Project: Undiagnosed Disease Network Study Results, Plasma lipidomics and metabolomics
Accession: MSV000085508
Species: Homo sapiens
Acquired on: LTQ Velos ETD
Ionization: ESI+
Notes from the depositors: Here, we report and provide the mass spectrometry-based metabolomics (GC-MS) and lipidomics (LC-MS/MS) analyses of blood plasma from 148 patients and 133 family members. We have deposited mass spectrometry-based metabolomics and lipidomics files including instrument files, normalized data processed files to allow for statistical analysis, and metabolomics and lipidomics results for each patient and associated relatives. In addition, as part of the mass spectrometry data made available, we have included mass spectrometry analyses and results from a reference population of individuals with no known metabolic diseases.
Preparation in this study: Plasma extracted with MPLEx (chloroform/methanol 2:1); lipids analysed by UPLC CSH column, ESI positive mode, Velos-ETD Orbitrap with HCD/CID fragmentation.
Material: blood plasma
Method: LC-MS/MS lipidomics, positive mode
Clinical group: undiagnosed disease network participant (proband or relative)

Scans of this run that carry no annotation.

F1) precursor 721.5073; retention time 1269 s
peaks = [(183.999,100),(184.971,22),(186.010,21),(435.247,3),(478.271,5),(480.481,14),(498.239,3),(502.344,9),(503.379,3),(506.346,28),(507.293,15),(537.448,3),(574.636,5),(575.555,4),(578.761,4),(581.727,6),(596.412,17),(597.463,25),(607.902,3),(631.603,3),(655.451,16),(657.370,3),(663.577,3),(675.560,3),(679.085,3),(702.636,5),(703.608,8),(704.686,4)]

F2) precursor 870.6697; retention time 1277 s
peaks = [(183.965,11),(307.349,1),(464.322,2),(465.344,1),(506.415,2),(528.380,2),(550.344,3),(560.352,2),(727.994,2),(810.410,7),(811.419,15),(812.516,100),(813.155,1),(838.490,2),(840.703,1),(850.447,1),(852.566,7)]

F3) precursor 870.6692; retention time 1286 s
peaks = [(93.064,5),(109.103,5),(184.074,100),(185.858,4),(296.244,5),(308.168,5),(316.813,6),(375.132,5),(557.413,5),(589.109,5),(642.097,5),(681.558,6),(687.534,7),(826.761,5)]

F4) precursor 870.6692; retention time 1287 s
peaks = [(184.077,3),(488.469,2),(490.314,2),(506.445,1),(528.381,1),(717.540,1),(729.049,1),(810.621,4),(811.620,11),(812.569,100),(813.508,1),(834.590,1),(835.666,1),(838.525,1),(840.493,3),(841.349,1),(850.483,1),(852.900,3)]

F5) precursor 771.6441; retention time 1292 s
peaks = [(183.987,100),(184.977,3),(504.252,2),(629.521,2),(630.503,14),(710.551,1),(711.443,8),(712.465,3),(753.522,11)]

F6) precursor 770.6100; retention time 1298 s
peaks = [(184.024,27),(364.224,1),(407.262,1),(502.291,2),(629.515,100),(709.485,2),(710.489,18),(711.475,6)]

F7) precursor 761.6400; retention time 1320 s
peaks = [(184.018,100),(185.008,29),(186.050,9),(742.409,2),(743.625,15)]

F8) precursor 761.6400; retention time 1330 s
peaks = [(184.005,100),(185.016,27),(185.999,9),(742.604,4),(743.609,16)]

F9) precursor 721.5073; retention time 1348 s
peaks = [(95.084,1),(104.107,1),(116.102,1),(125.000,3),(162.949,2),(184.074,100),(185.077,8),(240.027,1),(262.251,1),(318.820,1),(319.195,7),(320.196,3),(321.211,4),(337.275,3),(339.287,3),(388.140,1),(403.299,10),(403.800,3),(412.304,22),(412.806,6),(425.312,4),(425.814,2),(426.318,2),(426.817,3),(528.313,2),(534.392,1),(635.975,1),(642.595,1)]

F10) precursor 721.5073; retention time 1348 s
peaks = [(184.022,100),(185.001,13),(319.282,7),(321.271,6),(337.302,15),(339.221,15),(412.250,57),(412.866,15),(425.509,16),(426.522,11),(427.260,16),(465.339,8),(506.531,9),(534.255,8),(580.568,8),(597.447,41),(598.588,6),(657.536,22),(658.587,24),(659.718,7),(660.817,14),(661.546,22),(663.645,28),(691.305,10),(692.315,22),(702.864,25),(703.695,68),(704.602,14)]

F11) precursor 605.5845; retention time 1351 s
peaks = [(265.261,1),(299.159,90),(300.208,5),(345.309,5),(346.247,82),(569.522,7),(570.460,100),(586.564,7),(587.611,8),(588.460,99)]

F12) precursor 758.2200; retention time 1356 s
peaks = [(125.000,2),(147.066,5),(149.045,7),(184.074,100),(207.033,3),(221.085,11),(225.043,4),(239.095,2),(281.051,26),(295.103,1),(299.062,11),(326.966,1),(341.018,15),(344.978,1),(355.071,12),(359.029,7),(415.037,15),(429.089,9),(475.003,2),(503.108,4)]

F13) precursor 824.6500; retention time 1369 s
peaks = [(184.013,100),(184.914,4),(510.499,2),(517.027,1),(527.366,1),(616.664,3),(628.586,3),(629.707,1),(639.666,2),(640.600,3),(641.551,8),(682.882,1),(683.662,1),(763.589,10),(764.585,73),(765.559,67),(794.334,4),(795.328,27),(805.980,2),(806.841,2),(814.904,2),(815.629,2),(816.255,2),(824.645,58)]

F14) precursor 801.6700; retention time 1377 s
peaks = [(183.977,100),(184.992,20),(186.006,4),(771.487,1),(782.543,14),(783.607,13),(801.673,3)]

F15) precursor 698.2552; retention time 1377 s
peaks = [(147.066,24),(149.045,37),(167.056,3),(207.033,36),(209.012,4),(221.085,100),(225.043,46),(239.095,19),(267.000,1),(281.052,47),(285.010,1),(295.104,27),(299.062,20),(313.115,2),(341.019,3),(355.071,9),(369.123,10),(415.037,1)]

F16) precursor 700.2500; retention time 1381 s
peaks = [(147.066,28),(149.045,46),(151.042,6),(207.033,36),(208.032,7),(209.029,10),(221.085,100),(222.085,24),(223.081,36),(225.043,44),(226.043,10),(227.040,14),(239.095,21),(240.097,4),(241.091,6),(281.051,35),(282.052,15),(283.048,21),(295.103,23),(296.103,10),(297.101,12),(299.062,14),(300.062,6),(301.060,10),(355.071,6),(357.067,7),(369.123,8),(371.120,9)]

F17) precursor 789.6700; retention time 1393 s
peaks = [(183.998,100),(184.963,21),(185.972,4),(770.585,17),(771.616,10)]

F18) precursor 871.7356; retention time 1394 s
peaks = [(490.711,6),(586.877,10),(597.353,4),(604.920,5),(669.726,4),(688.543,25),(689.569,10),(701.457,6),(702.699,5),(722.536,4),(749.534,4),(752.629,5),(770.534,4),(788.296,5),(795.828,4),(809.869,4),(811.769,17),(812.571,60),(813.635,100),(825.653,6),(835.935,8),(836.827,4),(840.232,6),(851.738,9),(852.687,12),(853.765,31),(855.034,7),(862.753,7)]

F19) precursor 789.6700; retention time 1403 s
peaks = [(184.007,100),(185.009,22),(186.000,4),(770.570,11),(771.696,18)]

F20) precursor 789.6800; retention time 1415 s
peaks = [(184.016,100),(185.013,15),(185.970,3),(770.644,10),(771.659,12)]

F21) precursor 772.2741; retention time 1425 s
peaks = [(147.066,20),(149.045,31),(167.056,2),(184.074,12),(207.033,30),(209.012,3),(221.085,100),(225.043,40),(239.095,20),(266.999,2),(281.051,41),(285.010,1),(295.103,23),(299.062,17),(313.114,1),(341.018,2),(355.071,10),(369.123,8)]

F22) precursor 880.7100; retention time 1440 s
peaks = [(183.978,100),(184.981,26),(185.993,6),(575.472,1),(592.423,2),(593.467,4),(594.529,2),(696.575,2),(697.650,2),(820.484,4),(821.526,4),(850.989,1),(862.748,3),(871.235,1)]

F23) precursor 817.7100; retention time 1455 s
peaks = [(184.031,100),(185.015,26),(186.007,8),(671.600,2),(693.579,3),(740.725,1),(798.740,3),(799.675,24)]

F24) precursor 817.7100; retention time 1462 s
peaks = [(184.010,100),(185.021,27),(186.109,8),(799.045,3),(799.691,26)]

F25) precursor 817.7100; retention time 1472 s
peaks = [(184.028,100),(185.027,25),(186.026,9),(798.710,2),(799.669,29),(800.650,1),(817.698,3)]

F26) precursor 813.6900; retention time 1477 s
peaks = [(183.981,100),(185.094,2),(672.649,1),(753.583,5),(754.475,2),(777.647,1),(783.759,2),(784.560,1),(794.669,3),(795.616,25),(796.599,4),(813.698,13)]

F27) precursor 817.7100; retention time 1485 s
peaks = [(183.988,100),(184.971,15),(186.002,4),(757.663,2),(798.686,2),(799.667,23),(800.610,2)]

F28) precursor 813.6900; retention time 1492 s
peaks = [(183.972,100),(184.800,3),(339.216,2),(340.278,2),(474.338,17),(475.340,14),(476.370,2),(477.381,1),(650.697,1),(671.755,1),(672.795,1),(725.624,2),(752.754,1),(753.622,5),(754.614,2),(755.731,1),(781.841,1),(784.146,2),(794.709,7),(795.659,30),(796.518,8)]

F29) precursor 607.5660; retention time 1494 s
peaks = [(111.111,1),(136.975,7),(139.137,1),(151.059,6),(153.052,1),(165.102,3),(167.208,1),(179.110,2),(193.151,3),(207.206,1),(249.202,12),(267.194,54),(285.331,1),(323.363,4),(325.325,3),(340.276,1),(341.347,2),(477.320,1),(495.282,2),(547.422,2),(548.354,1),(549.478,1),(551.290,13),(575.482,1),(588.603,2),(589.516,5),(590.586,1),(607.558,100)]

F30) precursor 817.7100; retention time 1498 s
peaks = [(184.007,100),(185.022,16),(186.041,5),(537.437,1),(539.462,1),(671.578,1),(693.657,2),(739.501,1),(743.817,1),(757.516,5),(758.837,2),(771.870,1),(781.807,1),(785.533,1),(799.042,4),(799.682,25),(800.654,5)]
